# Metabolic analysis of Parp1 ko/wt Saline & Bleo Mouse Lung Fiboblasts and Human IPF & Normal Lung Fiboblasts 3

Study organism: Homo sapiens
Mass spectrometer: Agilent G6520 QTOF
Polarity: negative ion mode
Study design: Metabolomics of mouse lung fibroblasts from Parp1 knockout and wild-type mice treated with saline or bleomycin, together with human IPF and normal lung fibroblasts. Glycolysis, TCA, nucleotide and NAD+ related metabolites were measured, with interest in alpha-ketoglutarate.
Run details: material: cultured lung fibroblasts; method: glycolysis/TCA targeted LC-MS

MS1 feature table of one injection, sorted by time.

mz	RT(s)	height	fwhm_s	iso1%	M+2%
445.195	138	5.8e2	9	-	-
138.019	138	5.2e2	11	-	-
255.089	139	1.1e3	19	-	-
358.128	139	5.1e2	11	-	-
727.602	140	8.3e2	11	66	-
403.315	140	6.1e2	14	-	-
305.018	141	6.7e2	7	-	-
185.154	141	4.7e2	6	-	-
130.086	142	9.3e2	9	-	-
316.077	142	6.6e2	8	-	-
253.216	143	7.7e2	22	-	-
709.938	143	6.6e2	51	-	-
347.006	143	6.5e2	19	-	-
150.010	143	6.2e2	8	-	-
387.004	143	5.0e2	14	-	-
354.855	143	4.8e2	14	-	-
221.152	144	1.1e3	15	-	-
371.066	144	1.0e3	11	-	-
386.823	144	8.1e2	18	-	-
298.046	145	9.9e2	12	-	-
183.004	145	8.2e2	18	-	-
171.098	145	8.1e2	7	-	-
116.074	145	6.4e2	6	-	-
352.853	145	6.2e2	32	-	-
176.040	145	6.1e2	7	-	-
796.020	146	1.1e3	31	-	-
152.931	146	9.1e2	24	-	-
123.040	146	8.5e2	9	-	-
92.927	146	7.5e2	21	-	-
984.983	146	6.3e2	6	-	-
960.978	146	5.2e2	22	-	-
151.052	148	1.1e3	15	-	-
248.038	148	9.9e2	9	-	-
449.097	148	7.3e2	6	-	-
489.134	148	5.9e2	10	-	-
390.824	149	1.2e3	13	-	-
258.917	149	9.7e2	13	-	-
1046.007	149	9.5e2	54	-	-
481.962	149	8.4e2	18	-	-
246.049	149	6.1e2	7	-	-
882.997	149	5.7e2	21	-	-
867.001	149	5.3e2	36	-	-
909.984	149	4.8e2	7	-	-
116.927	150	1.2e3	10	-	-
388.831	150	9.8e2	9	-	-
209.066	150	9.5e2	21	-	-
424.785	150	8.6e2	11	-	-
469.943	150	8.0e2	26	-	-
422.793	150	7.2e2	6	-	-
262.061	150	6.0e2	54	-	-
426.787	150	5.8e2	10	-	-
392.824	150	5.8e2	12	-	-
127.003	150	5.2e2	16	-	-
884.006	151	1.2e3	19	-	-
593.976	151	1.0e3	14	-	-
305.248	151	9.9e2	8	-	-
167.144	151	8.5e2	5	-	-
123.044	151	8.1e2	28	-	-
263.058	151	7.9e2	13	-	-
840.006	151	6.4e2	12	-	-
1005.010	151	5.9e2	30	-	-
273.151	151	5.1e2	6	-	-
258.921	152	1.1e3	15	-	-
271.158	152	9.5e2	7	-	-
757.979	152	9.4e2	29	-	-
367.228	152	6.3e2	6	-	-
201.035	152	6.0e2	12	-	-
487.308	152	5.9e2	10	-	-
128.997	152	5.8e2	5	-	-
198.957	152	5.3e2	8	-	-
503.963	152	5.1e2	28	-	-
924.044	152	4.7e2	30	-	-
603.957	153	9.6e2	75	-	-
236.180	153	8.7e2	7	-	-
692.975	153	4.8e2	25	-	-
897.017	154	1.1e3	24	-	-
136.891	154	1.1e3	27	-	-
828.987	154	8.7e2	41	-	-
303.229	154	8.0e2	23	-	-
1034.990	154	6.9e2	39	-	-
1009.013	154	6.2e2	24	96	-
115.038	154	6.2e2	17	-	-
756.984	154	5.9e2	25	-	-
1022.056	154	5.1e2	23	-	-
150.004	155	5.5e2	6	-	-
234.003	155	5.4e2	12	-	-
989.013	155	5.3e2	15	-	-
194.905	156	6.9e2	27	-	-
116.073	156	5.1e2	18	-	-
189.009	156	4.7e2	9	-	-
1036.068	157	7.9e2	91	-	-
269.244	157	6.9e2	13	-	-
608.103	157	5.3e2	5	-	-
283.082	158	1.2e3	14	-	-
994.027	159	8.7e2	38	-	-
435.086	159	6.7e2	10	-	-
410.100	159	6.6e2	8	-	-
265.148	159	4.9e2	15	-	-
183.006	160	7.6e2	16	-	-
376.131	160	7.6e2	10	-	-
347.008	160	7.1e2	38	-	-
340.991	160	6.3e2	9	-	-
176.988	161	1.0e3	97	-	-
330.918	161	8.7e2	45	-	-
373.111	161	7.4e2	12	-	-
242.173	161	6.3e2	7	-	-
376.137	162	8.5e2	12	-	-
288.057	162	5.1e2	15	-	-
213.017	162	4.7e2	23	-	-
271.023	163	5.1e2	6	-	-
210.930	164	9.9e2	23	-	-
253.217	164	8.7e2	34	-	-
271.153	164	6.0e2	11	-	-
312.906	164	5.4e2	32	-	-
185.153	165	7.2e2	18	-	-
181.001	166	6.2e2	5	-	-
1036.060	166	6.0e2	17	-	-
195.809	166	4.9e2	9	-	-
1043.037	166	4.8e2	63	-	-
299.003	167	8.3e2	8	-	-
999.029	167	5.9e2	14	-	-
142.019	167	5.5e2	13	-	-
121.030	168	1.1e3	13	-	-
1176.234	168	6.4e2	59	-	-
982.298	169	7.5e2	20	-	-
197.804	169	5.1e2	14	-	-
94.923	169	5.0e2	8	-	-
280.977	169	4.9e2	12	-	-
241.070	170	5.4e2	14	-	-
263.058	171	9.4e2	9	-	-
235.178	171	8.7e2	15	-	-
152.936	171	6.2e2	12	-	-
249.973	171	6.1e2	25	-	-
197.063	172	5.9e2	14	-	-
256.094	172	5.5e2	14	-	-
410.308	172	5.2e2	6	-	-
177.039	173	5.5e2	11	-	-
232.924	173	5.5e2	18	-	-
118.967	173	4.7e2	16	-	-
174.990	175	1.1e3	47	-	-
199.168	175	7.5e2	25	-	-
414.108	175	6.4e2	32	-	-
225.080	175	5.8e2	13	-	-
251.076	175	5.5e2	20	-	-
213.183	175	4.8e2	11	-	-
489.135	177	8.2e2	27	-	-
417.071	177	7.3e2	61	-	-
305.076	177	5.6e2	8	-	-
332.916	177	4.9e2	16	-	-
242.175	179	6.5e2	22	-	-
435.153	179	5.9e2	9	-	-
999.012	179	5.9e2	5	-	-
340.997	179	5.6e2	5	-	-
263.051	180	7.3e2	9	-	-
1034.987	180	6.3e2	65	-	-
158.125	181	4.7e2	23	-	-
136.890	183	8.9e2	10	-	-
286.103	183	6.6e2	18	-	-
263.056	183	6.3e2	13	-	-
171.101	184	1.0e3	90	-	-
235.179	184	9.0e2	10	-	-
305.015	184	8.4e2	34	-	-
443.136	184	7.4e2	11	-	-
191.057	184	6.5e2	14	-	-
1010.017	184	5.4e2	9	-	-
239.061	184	4.9e2	6	-	-
281.246	185	1.0e3	6	-	-
357.930	185	7.8e2	85	-	-
149.044	185	6.4e2	24	-	-
709.939	185	5.1e2	27	-	-
1022.047	185	4.8e2	17	-	-
208.932	186	1.2e3	19	-	-
138.021	186	6.1e2	12	-	-
305.245	186	5.7e2	26	-	-
225.078	186	5.3e2	10	-	-
183.007	187	5.1e2	11	-	-
249.975	188	8.4e2	6	-	-
757.976	188	5.6e2	38	-	-
142.018	188	5.1e2	9	-	-
383.221	189	9.2e2	14	-	-
413.234	189	4.8e2	17	-	-
449.097	189	4.7e2	11	-	-
129.091	190	1.2e3	14	-	-
263.051	190	8.4e2	13	-	-
269.244	190	7.5e2	15	-	-
345.011	190	4.9e2	10	-	-
475.308	191	5.4e2	8	-	-
413.227	191	4.8e2	8	-	-
191.054	193	8.9e2	10	-	-
347.009	193	8.4e2	62	-	-
593.979	193	5.1e2	14	-	-
197.062	194	5.5e2	22	-	-
181.003	194	4.7e2	11	-	-
1008.014	195	1.0e3	16	-	-
314.045	195	7.1e2	16	-	-
428.127	196	1.1e3	17	-	-
969.000	196	7.3e2	43	-	-
994.019	196	6.3e2	9	-	-
479.179	196	6.1e2	12	-	-
152.933	196	5.8e2	24	-	-
388.816	196	4.7e2	16	-	-
199.171	197	6.9e2	10	-	-
387.014	197	5.9e2	26	-	-
479.184	197	5.2e2	8	-	-
136.932	197	5.1e2	34	-	-
143.030	197	5.0e2	11	-	-
129.089	199	8.5e2	7	-	-
322.965	199	4.8e2	17	-	-
340.992	200	5.3e2	33	-	-
208.071	201	1.2e3	85	-	-
969.013	201	5.4e2	9	-	-
354.855	201	5.0e2	11	-	-
999.022	203	6.2e2	18	-	-
391.016	204	1.1e3	112	-	-
269.246	204	6.3e2	20	-	-
179.057	204	5.6e2	7	-	-
253.218	206	9.3e2	31	-	-
211.067	206	7.9e2	16	-	-
130.088	206	6.2e2	51	-	-
199.169	207	7.6e2	59	-	-
305.015	208	7.7e2	22	-	-
263.049	208	5.4e2	7	-	-
1006.972	208	5.4e2	29	-	-
469.942	208	5.0e2	22	-	-
151.049	208	4.9e2	23	-	-
312.044	209	1.0e3	61	-	-
181.004	209	5.2e2	9	-	-
435.078	210	5.5e2	7	-	-
430.129	210	5.4e2	17	-	-
210.932	210	5.0e2	9	-	-
262.063	210	4.8e2	6	-	-
388.818	211	5.9e2	36	-	-
201.035	211	4.9e2	22	-	-
257.241	212	4.8e2	13	-	-
443.137	213	1.1e3	76	-	-
253.215	213	9.3e2	16	-	-
435.086	213	7.9e2	38	-	-
143.033	213	7.1e2	31	-	-
266.148	213	5.0e2	11	-	-
299.002	214	9.0e2	60	-	-
152.934	214	5.8e2	14	-	-
339.197	215	7.3e2	9	-	-
92.927	215	5.0e2	5	-	-
475.219	215	4.9e2	8	-	-
417.073	216	7.9e2	26	-	-
130.086	216	6.1e2	7	-	-
867.003	216	5.4e2	18	-	-
131.033	217	7.5e2	73	-	-
349.015	217	7.1e2	49	-	-
593.980	217	5.2e2	5	-	-
962.989	217	5.0e2	18	-	-
130.993	218	5.5e2	16	-	-
187.097	218	5.3e2	30	-	-
430.126	218	5.3e2	38	-	-
138.019	219	5.2e2	18	-	-
481.967	219	5.0e2	11	-	-
262.063	222	4.7e2	9	-	-
249.975	223	6.8e2	13	-	-
113.023	224	9.9e2	38	-	-
994.027	224	8.6e2	130	-	-
286.103	224	4.8e2	34	-	-
314.041	225	8.1e2	29	-	-
179.054	225	6.2e2	25	-	-
1006.974	225	5.8e2	90	-	-
387.015	225	5.7e2	15	-	-
177.038	226	6.2e2	7	-	-
866.004	226	5.0e2	44	79	64
305.247	228	5.7e2	46	-	-
185.152	228	5.2e2	38	-	-
297.154	230	8.2e2	10	-	-
269.246	230	7.5e2	14	-	-
253.217	231	9.0e2	9	-	-
208.935	231	7.3e2	25	-	-
249.974	231	6.8e2	24	-	-
982.288	231	5.8e2	10	-	-
1005.007	231	4.9e2	39	-	-
999.011	232	7.4e2	39	-	-
263.052	233	6.8e2	38	-	-
305.019	234	9.9e2	9	-	-
280.977	234	4.8e2	9	-	-
305.022	235	7.2e2	10	-	-
386.816	235	4.8e2	13	-	-
828.987	236	6.8e2	71	-	-
201.039	237	5.7e2	8	-	-
135.048	238	1.1e3	34	-	-
354.851	238	5.8e2	7	-	-
181.006	238	4.9e2	11	-	-
174.990	239	8.7e2	38	-	-
92.927	239	5.6e2	29	-	-
223.020	240	9.1e2	17	-	-
314.041	240	6.9e2	23	-	-
142.021	241	5.6e2	24	-	-
211.068	242	9.2e2	20	-	-
417.065	242	5.5e2	9	-	-
152.933	242	5.4e2	43	-	-
1010.021	242	5.1e2	66	-	-
116.973	243	9.6e2	12	-	-
235.179	244	9.3e2	35	-	-
299.001	244	8.0e2	14	-	-
969.012	244	6.2e2	11	-	-
265.145	244	6.1e2	13	-	-
271.083	244	5.8e2	47	-	-
319.239	245	9.9e2	14	-	-
303.229	245	5.9e2	12	-	-
868.004	245	4.7e2	22	-	-
130.088	246	7.6e2	59	-	-
349.014	246	6.1e2	18	-	-
365.264	247	1.0e3	21	-	-
247.181	247	7.1e2	78	-	-
305.015	247	6.7e2	14	-	-
999.020	247	5.8e2	22	-	-
354.858	247	5.5e2	6	-	-
253.216	247	8.7e2	24	-	-
183.005	247	7.0e2	9	-	-
430.125	247	5.6e2	21	-	-
249.149	248	1.1e3	15	-	-
312.040	248	8.8e2	17	-	-
115.039	248	6.4e2	31	-	-
509.348	248	6.3e2	18	-	-
381.250	248	6.2e2	11	-	-
286.269	248	5.7e2	11	-	-
1036.078	248	4.8e2	28	-	-
279.231	248	4.7e2	20	-	-
149.045	250	1.2e3	53	-	-
280.975	250	5.5e2	21	-	-
1005.011	250	5.3e2	8	-	-
181.000	250	5.0e2	7	-	-
223.020	251	8.6e2	57	-	-
71.013	251	8.4e2	14	-	-
208.934	251	5.7e2	5	-	-
293.180	251	4.7e2	17	-	-
191.055	252	1.1e3	77	-	-
230.984	252	4.7e2	5	-	-
303.230	253	5.4e2	9	-	-
305.018	255	1.1e3	23	-	-
271.085	255	6.9e2	4	-	-
265.146	255	6.3e2	6	-	-
340.988	255	5.7e2	18	-	-
113.023	256	9.6e2	25	-	-
201.037	257	6.7e2	4	-	-
299.002	260	8.2e2	8	-	-
192.958	262	4.7e2	5	-	-
177.040	263	8.4e2	24	-	-
593.978	263	5.9e2	57	-	-
1034.990	263	5.8e2	85	-	-
174.988	263	5.8e2	11	-	-
187.094	263	5.0e2	15	-	-
198.066	264	1.1e3	23	-	-
357.928	264	9.9e2	22	-	-
757.979	264	7.5e2	84	-	-
312.044	264	7.4e2	34	-	-
181.000	264	5.6e2	12	-	-
337.231	264	5.5e2	7	-	-
71.014	264	5.2e2	22	-	-
968.994	265	6.8e2	20	-	-
211.067	265	6.6e2	26	-	-
225.080	265	5.1e2	11	-	-
171.101	266	9.4e2	43	-	-
780.026	269	1.1e3	193	-	-
481.962	269	7.2e2	111	-	-
828.986	270	7.5e2	37	-	-
469.943	270	7.4e2	84	-	-
243.078	271	8.1e2	25	-	-
603.959	271	7.6e2	30	-	-
138.018	271	5.0e2	15	-	-
243.081	273	7.0e2	8	-	-
1010.013	273	6.8e2	11	-	-
909.059	273	4.8e2	17	-	-
1176.235	274	7.3e2	74	-	-
387.019	274	4.8e2	19	-	-
305.014	275	9.3e2	19	-	-
249.975	275	6.0e2	11	-	-
199.168	277	8.9e2	25	-	-
299.010	277	7.9e2	7	-	-
225.081	277	7.7e2	6	-	-
263.052	277	7.6e2	19	-	-
210.932	278	8.2e2	8	-	-
116.075	278	6.6e2	20	-	-
113.023	278	6.6e2	33	-	-
330.920	278	5.7e2	22	-	-
179.055	279	5.3e2	21	-	-
211.064	280	7.7e2	22	-	-
1036.069	280	6.2e2	30	-	-
593.972	280	5.6e2	20	-	-
274.052	281	6.8e2	21	-	-
985.003	281	6.7e2	19	-	-
305.019	282	8.9e2	12	-	-
999.013	282	7.5e2	29	-	-
269.244	282	7.1e2	11	-	-
228.205	282	5.8e2	27	-	-
265.147	282	4.7e2	9	-	-
299.003	283	7.1e2	16	-	-
183.004	283	6.9e2	38	-	-
380.991	283	4.8e2	18	-	-
239.124	284	6.2e2	12	-	-
174.954	284	4.9e2	14	-	-
715.970	285	8.5e2	49	-	-
603.962	285	8.4e2	14	-	-
174.992	285	6.8e2	9	-	-
347.008	285	6.6e2	8	-	-
